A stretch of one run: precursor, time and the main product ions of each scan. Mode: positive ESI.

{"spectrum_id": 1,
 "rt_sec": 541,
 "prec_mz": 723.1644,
 "peak_list": [[87.0478, 10], [99.0837, 8], [115.0792, 9], [117.0946, 26], [133.0891, 11], [157.1262, 10], [175.1365, 15], [720.4871, 11], [720.9918, 8], [721.4910, 100]]}

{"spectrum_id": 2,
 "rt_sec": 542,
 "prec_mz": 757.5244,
 "peak_list": [[117.0952, 100], [157.1252, 96], [175.1362, 100], [233.1786, 57], [389.2520, 75], [447.2914, 63], [679.4284, 55], [728.5018, 58], [729.0063, 55], [737.4854, 80]]}

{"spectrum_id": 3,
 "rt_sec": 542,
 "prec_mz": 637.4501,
 "peak_list": [[87.0493, 28], [117.0948, 87], [133.0907, 33], [175.1373, 55], [389.2518, 46], [447.2956, 30], [634.7414, 100], [635.0771, 98], [635.4106, 96], [635.7361, 35]]}

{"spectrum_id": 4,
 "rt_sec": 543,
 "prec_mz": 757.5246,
 "peak_list": [[99.0835, 73], [115.0792, 44], [117.0935, 100], [157.1071, 43], [157.1246, 49], [175.1361, 100], [233.1770, 56], [447.2915, 84], [729.0043, 56], [737.4799, 65]]}

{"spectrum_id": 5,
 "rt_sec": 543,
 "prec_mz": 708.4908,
 "peak_list": [[89.0639, 9], [99.0851, 9], [117.0950, 18], [133.0905, 17], [175.1380, 12], [184.0771, 8], [670.4596, 22], [670.9507, 15], [706.4692, 100], [706.9686, 100]]}

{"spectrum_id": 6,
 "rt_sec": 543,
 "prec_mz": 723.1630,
 "peak_list": [[87.0483, 22], [99.0849, 18], [115.0796, 28], [117.0945, 39], [133.0899, 17], [157.1267, 15], [175.1373, 39], [663.7779, 20], [720.4733, 17], [721.4905, 100]]}

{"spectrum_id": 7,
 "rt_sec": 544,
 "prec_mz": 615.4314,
 "peak_list": [[117.0944, 58], [133.0905, 47], [175.1359, 55], [223.0668, 51], [285.0124, 42], [286.0114, 41], [355.0705, 74], [356.0697, 88], [357.0703, 100], [389.2526, 45]]}

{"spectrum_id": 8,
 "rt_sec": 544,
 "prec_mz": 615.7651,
 "peak_list": [[117.0952, 44], [223.0667, 45], [285.0120, 56], [287.0097, 48], [355.0727, 72], [356.0703, 66], [357.0711, 100], [389.2517, 42], [393.2085, 43], [447.2902, 40]]}

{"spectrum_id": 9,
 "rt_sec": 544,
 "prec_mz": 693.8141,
 "peak_list": [[99.0847, 62], [115.0787, 84], [117.0943, 100], [133.0896, 76], [157.1270, 65], [175.1351, 84], [389.2546, 63], [634.0920, 71], [690.7768, 74], [691.4476, 83]]}

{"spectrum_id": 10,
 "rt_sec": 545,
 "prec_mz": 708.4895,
 "peak_list": [[89.0644, 16], [115.0788, 16], [117.0953, 27], [133.0896, 25], [177.1143, 17], [648.7671, 19], [649.1052, 35], [670.4591, 21], [706.4701, 100], [706.9744, 87]]}

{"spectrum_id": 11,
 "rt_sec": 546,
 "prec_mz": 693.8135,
 "peak_list": [[87.0480, 78], [89.0646, 58], [115.0780, 52], [117.0947, 100], [133.0899, 88], [157.1255, 56], [175.1356, 58], [389.2509, 40], [634.0976, 36], [691.4393, 38]]}

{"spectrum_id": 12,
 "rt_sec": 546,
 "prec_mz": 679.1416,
 "peak_list": [[99.0837, 45], [108.0908, 61], [115.0799, 65], [117.0948, 89], [133.0894, 65], [157.1244, 60], [175.1362, 100], [177.1155, 63], [389.2452, 50], [677.4419, 55]]}

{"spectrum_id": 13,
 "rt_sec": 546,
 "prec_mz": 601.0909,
 "peak_list": [[115.0793, 48], [117.0956, 100], [175.1357, 63], [313.2040, 36], [349.1834, 65], [389.2548, 61], [407.2245, 36], [447.2947, 76], [505.3420, 37], [523.3071, 58]]}

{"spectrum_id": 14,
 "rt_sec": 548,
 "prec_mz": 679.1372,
 "peak_list": [[89.0647, 37], [99.0850, 48], [115.0798, 57], [117.0943, 100], [133.0911, 46], [157.1259, 38], [175.1371, 78], [233.1799, 40], [676.1924, 34], [676.4313, 41]]}

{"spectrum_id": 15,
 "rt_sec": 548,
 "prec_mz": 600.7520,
 "peak_list": [[87.0476, 58], [117.0950, 100], [133.0894, 64], [157.1250, 51], [175.1382, 55], [313.1992, 62], [389.2539, 70], [447.2943, 51], [505.3350, 42], [523.3073, 48]]}

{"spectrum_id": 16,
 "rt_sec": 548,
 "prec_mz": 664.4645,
 "peak_list": [[87.0498, 59], [115.0794, 47], [117.0947, 100], [133.0894, 93], [157.1251, 38], [175.1377, 64], [389.2476, 36], [661.7534, 70], [662.0834, 36], [662.4222, 53]]}

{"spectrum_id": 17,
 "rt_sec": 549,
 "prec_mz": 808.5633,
 "peak_list": [[99.0848, 41], [108.0911, 39], [115.0798, 38], [117.0952, 85], [157.1267, 44], [175.1384, 76], [389.2557, 41], [505.3331, 45], [756.8291, 100], [757.1661, 45]]}

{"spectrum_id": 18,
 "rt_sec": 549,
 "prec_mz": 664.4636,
 "peak_list": [[89.0643, 42], [115.0798, 39], [117.0958, 100], [133.0898, 63], [157.1265, 39], [175.1355, 55], [389.2505, 42], [447.2932, 45], [661.4194, 42], [662.0894, 35]]}

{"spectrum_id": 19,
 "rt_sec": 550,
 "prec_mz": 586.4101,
 "peak_list": [[99.0847, 23], [117.0945, 46], [299.1420, 23], [301.1581, 100], [447.2950, 26], [505.3389, 21], [537.3251, 21], [584.3719, 38], [584.6309, 32], [584.8752, 25]]}

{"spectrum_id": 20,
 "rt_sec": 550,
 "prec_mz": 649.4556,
 "peak_list": [[87.0489, 41], [115.0794, 38], [117.0952, 100], [133.0898, 46], [175.1375, 53], [177.1175, 54], [447.2860, 35], [646.7418, 45], [647.0785, 46], [647.4108, 37]]}

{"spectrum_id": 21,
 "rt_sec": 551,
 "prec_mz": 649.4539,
 "peak_list": [[87.0480, 65], [117.0944, 100], [133.0912, 42], [157.1255, 43], [175.1356, 62], [389.2496, 34], [447.2913, 46], [505.3271, 32], [646.7405, 34], [647.0746, 53]]}

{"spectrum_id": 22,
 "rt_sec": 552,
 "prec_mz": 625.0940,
 "peak_list": [[117.0949, 4], [133.0891, 3], [355.0730, 3], [455.9891, 2], [477.9908, 4], [505.3346, 2], [540.0066, 9], [558.0152, 3], [622.0296, 100], [623.0332, 16]]}

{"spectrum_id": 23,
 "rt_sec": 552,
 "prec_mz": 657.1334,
 "peak_list": [[117.0953, 30], [133.0898, 21], [175.1367, 22], [389.2505, 26], [447.2922, 28], [505.3342, 22], [654.0903, 93], [654.4259, 100], [654.7600, 56], [655.0918, 22]]}

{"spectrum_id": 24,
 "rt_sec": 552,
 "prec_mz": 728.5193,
 "peak_list": [[108.0902, 42], [117.0959, 100], [157.1256, 52], [175.1369, 83], [233.1772, 45], [389.2526, 78], [447.2946, 78], [505.3356, 56], [563.3786, 55], [679.4601, 46]]}

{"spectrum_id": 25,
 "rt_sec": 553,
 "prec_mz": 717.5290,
 "peak_list": [[117.0953, 96], [175.1362, 62], [313.2014, 34], [331.2114, 36], [389.2521, 95], [447.2951, 83], [505.3367, 100], [563.3774, 59], [621.4196, 63], [679.4575, 52]]}

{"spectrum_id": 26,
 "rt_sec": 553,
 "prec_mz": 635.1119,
 "peak_list": [[117.0945, 56], [175.1361, 50], [233.1754, 31], [389.2492, 31], [631.9070, 50], [632.0659, 32], [632.1594, 85], [632.4074, 100], [632.6630, 40], [633.1570, 33]]}

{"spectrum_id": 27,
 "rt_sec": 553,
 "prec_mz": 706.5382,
 "peak_list": [[87.0496, 31], [108.0907, 33], [117.0946, 66], [157.1260, 37], [175.1362, 39], [649.4306, 33], [702.7864, 36], [703.1218, 100], [703.4551, 95], [703.7920, 45]]}

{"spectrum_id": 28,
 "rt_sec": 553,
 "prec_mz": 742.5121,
 "peak_list": [[117.0946, 70], [133.0893, 58], [157.1264, 53], [175.1367, 100], [233.1766, 61], [389.2520, 54], [438.2878, 64], [447.2978, 66], [467.3136, 56], [688.1112, 67]]}

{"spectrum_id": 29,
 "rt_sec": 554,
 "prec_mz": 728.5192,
 "peak_list": [[108.0901, 42], [115.0788, 38], [117.0953, 100], [175.1360, 46], [233.1779, 43], [389.2513, 49], [447.2939, 54], [505.3339, 48], [563.3782, 40], [726.7925, 43]]}

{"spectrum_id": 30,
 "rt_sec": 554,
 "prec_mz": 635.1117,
 "peak_list": [[117.0953, 68], [175.1355, 52], [389.2528, 43], [393.2104, 39], [447.2908, 52], [621.4118, 31], [631.9105, 56], [632.1559, 97], [632.4084, 100], [632.6617, 38]]}

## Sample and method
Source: Mus musculus
Instrument: impact
Study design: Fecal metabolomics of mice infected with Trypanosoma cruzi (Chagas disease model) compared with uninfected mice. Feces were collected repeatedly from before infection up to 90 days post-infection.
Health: healthy
Material: feces
Latitude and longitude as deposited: 32.84 N, 117.26 W
Treatment: uninfected control
Time: day 24 post-infection
Extract: 50% methanol
Method: LC-MS C18 positive ESI, maXis Impact
Infection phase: post
Accession: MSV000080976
